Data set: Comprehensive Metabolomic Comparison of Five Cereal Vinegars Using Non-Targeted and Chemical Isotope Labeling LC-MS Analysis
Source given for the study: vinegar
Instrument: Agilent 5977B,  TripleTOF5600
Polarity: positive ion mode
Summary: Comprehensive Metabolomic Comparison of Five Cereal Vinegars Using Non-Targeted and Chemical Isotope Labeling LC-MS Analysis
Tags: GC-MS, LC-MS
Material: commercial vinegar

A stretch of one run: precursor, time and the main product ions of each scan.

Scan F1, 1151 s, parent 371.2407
strong (>30%): 73.048 250.966 266.998 355.069
medium (5-30%): 133.014 149.045 222.940 248.987 265.019 281.052 371.240
weak (<5%): 129.056 207.028 252.950

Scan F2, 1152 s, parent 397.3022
strong (>30%): 266.176 379.294 397.304
medium (5-30%): 72.084 133.095 134.000 283.193 337.228 379.249

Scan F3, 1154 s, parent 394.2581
strong (>30%): 394.254
medium (5-30%): 79.059 141.077

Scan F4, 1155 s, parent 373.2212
strong (>30%): 268.992 373.220
medium (5-30%): 73.048 252.960 283.044 357.044 357.069
weak (<5%): 74.050 75.042 81.069 133.013 134.991 144.079 158.095 170.095 171.103 192.995 197.097 224.932 250.969 250.993 265.017 266.992 267.007 267.023 267.992 270.966 270.980 287.008

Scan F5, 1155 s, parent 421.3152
strong (>30%): 91.052 109.099 110.970 219.171 249.055 295.236
medium (5-30%): 81.081 107.085 161.127

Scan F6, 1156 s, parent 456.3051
strong (>30%): 86.097 184.133 212.128 245.182 367.159
medium (5-30%): 99.046 166.121 194.116 291.151 307.189 325.208 367.186 438.285 438.309

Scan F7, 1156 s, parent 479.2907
strong (>30%): 479.289
medium (5-30%): 252.118 365.209 366.212 367.169
weak (<5%): 234.110 253.112 253.125 320.198 320.209 365.226

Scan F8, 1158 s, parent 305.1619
strong (>30%): 149.963
medium (5-30%): 67.057 81.068 127.864 135.085 147.118 259.085

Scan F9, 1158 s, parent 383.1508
strong (>30%): 227.036 267.068 365.322
medium (5-30%): 55.059 72.083 72.942 134.985 140.965 165.033 180.995 181.030 203.168 211.041 211.047 239.073 264.915 265.058 347.117 347.134 347.143 348.282 383.150

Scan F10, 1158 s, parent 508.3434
strong (>30%): 490.174
medium (5-30%): 123.039 149.023 355.171

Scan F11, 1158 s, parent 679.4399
strong (>30%): 351.212
medium (5-30%): 435.254 633.164

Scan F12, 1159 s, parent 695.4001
strong (>30%): 367.178
medium (5-30%): 211.064 251.103 695.399

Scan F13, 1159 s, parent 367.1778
strong (>30%): 195.063 211.066 223.098 225.079 251.093 285.144 331.156 349.213 367.176
medium (5-30%): 65.041 91.054 133.030 159.046 167.027 202.056 223.092 237.069 349.161

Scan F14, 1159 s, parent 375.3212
strong (>30%): 322.270 357.297 375.318
medium (5-30%): 55.056 67.058 70.072 72.082 81.072 205.203 271.000 339.298 340.277 340.298 357.322 358.304
weak (<5%): 73.047 95.091 111.078 115.077 140.108 143.086 179.184 223.215 250.217 321.233

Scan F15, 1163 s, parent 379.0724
strong (>30%): 133.990 142.027 214.014 252.123 344.249

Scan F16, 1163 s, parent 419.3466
strong (>30%): 149.025 402.320
medium (5-30%): 57.072 69.072 71.089 141.065 149.014 165.093 338.274 365.326 401.305
weak (<5%): 72.087 81.072

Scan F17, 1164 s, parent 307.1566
strong (>30%): 84.959 136.109 164.110 279.172
medium (5-30%): 67.052 69.074 80.047 80.054 96.047 97.064 98.976 108.037 108.046 109.071 119.083 133.989 133.996 156.087 157.102 248.059

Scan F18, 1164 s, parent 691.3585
strong (>30%): 360.186
medium (5-30%): 263.140 448.261 473.283 566.297 685.371 691.362
weak (<5%): 70.067 314.190 429.206 685.313

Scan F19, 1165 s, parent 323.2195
strong (>30%): 282.128 323.218
medium (5-30%): 182.088 264.132
weak (<5%): 79.055 81.066 91.057 95.082

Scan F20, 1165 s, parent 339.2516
strong (>30%): 97.062 298.101
medium (5-30%): 280.094

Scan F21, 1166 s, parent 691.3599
strong (>30%): 360.190 557.273 685.332
medium (5-30%): 70.066 263.138 263.155 322.167 342.179 413.281 428.253 539.254 557.228
weak (<5%): 70.075

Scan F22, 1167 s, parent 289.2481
strong (>30%): 133.992 208.168 226.175
medium (5-30%): 67.055 93.069 95.085 100.078 131.090 133.104 138.118 174.060 180.169 180.175 180.182 181.159 189.008 198.190 198.197 201.875 201.891 209.159
weak (<5%): 163.153 173.120

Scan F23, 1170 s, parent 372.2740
strong (>30%): 251.971 267.001 268.001 282.056
medium (5-30%): 73.049 111.049 129.055 179.964 215.142 223.918 223.942 249.987 250.975 266.016 281.049 337.243 340.039 356.060 356.076
weak (<5%): 145.064 145.104 150.046 248.997 356.043

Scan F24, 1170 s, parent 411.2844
strong (>30%): 218.114 235.148
medium (5-30%): 164.060 176.070 181.069 209.073
weak (<5%): 83.092

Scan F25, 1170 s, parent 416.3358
strong (>30%): 416.333
medium (5-30%): 354.250

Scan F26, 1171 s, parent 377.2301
strong (>30%): 377.232
medium (5-30%): 79.056

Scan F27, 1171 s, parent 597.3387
strong (>30%): 185.104 280.119 341.161 454.241 454.255 597.330
medium (5-30%): 144.090 144.100 158.096 196.075 341.142

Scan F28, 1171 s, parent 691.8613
strong (>30%): 263.132 360.191 361.176 686.335
medium (5-30%): 70.071 217.134 264.142 342.190 557.263 589.264

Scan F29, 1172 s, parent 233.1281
strong (>30%): 68.048 69.060 95.061 233.131
medium (5-30%): 77.040 150.079
weak (<5%): 56.944

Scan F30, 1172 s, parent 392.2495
strong (>30%): 149.023 150.026
medium (5-30%): 71.088 107.049 109.096 116.063 120.078 132.084 150.093 178.085 209.103 209.119 346.195 346.269 392.244
weak (<5%): 67.055

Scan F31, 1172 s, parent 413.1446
strong (>30%): 167.060 195.060 211.061 292.109 310.120 367.182
medium (5-30%): 140.050 183.044 195.050 214.122 251.093 261.074 331.166
weak (<5%): 139.004

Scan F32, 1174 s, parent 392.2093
strong (>30%): 149.025 150.026
medium (5-30%): 55.023 71.089 103.058 121.030 132.078 150.093 165.081 178.083 209.116 214.922 392.214

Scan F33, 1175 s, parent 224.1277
strong (>30%): 192.003 208.032
medium (5-30%): 114.946 120.001 134.014 161.957 162.969 163.969 190.997
weak (<5%): 165.992 208.011

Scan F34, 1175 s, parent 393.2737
strong (>30%): 149.018 349.141 375.177
medium (5-30%): 72.078 151.024

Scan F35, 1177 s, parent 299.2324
strong (>30%): 250.991 283.048
medium (5-30%): 73.050 81.071 193.003 250.980 267.016

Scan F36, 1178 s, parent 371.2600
strong (>30%): 250.968 266.999 355.070
medium (5-30%): 73.048 129.057 133.013 147.063 206.997 222.937 248.988 265.020 268.984 281.049
weak (<5%): 178.962 205.013 266.146

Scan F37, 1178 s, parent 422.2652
strong (>30%): 109.107 139.108 149.023 153.129 159.117 173.116 195.136 277.209 293.208
medium (5-30%): 83.087 277.223

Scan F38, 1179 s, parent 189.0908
strong (>30%): 128.059 143.088
medium (5-30%): 91.055 122.943 127.053

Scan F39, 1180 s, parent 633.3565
strong (>30%): 633.361
medium (5-30%): 589.335 615.359
weak (<5%): 279.126 544.306 615.324

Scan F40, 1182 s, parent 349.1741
strong (>30%): 71.090 239.169
medium (5-30%): 137.040
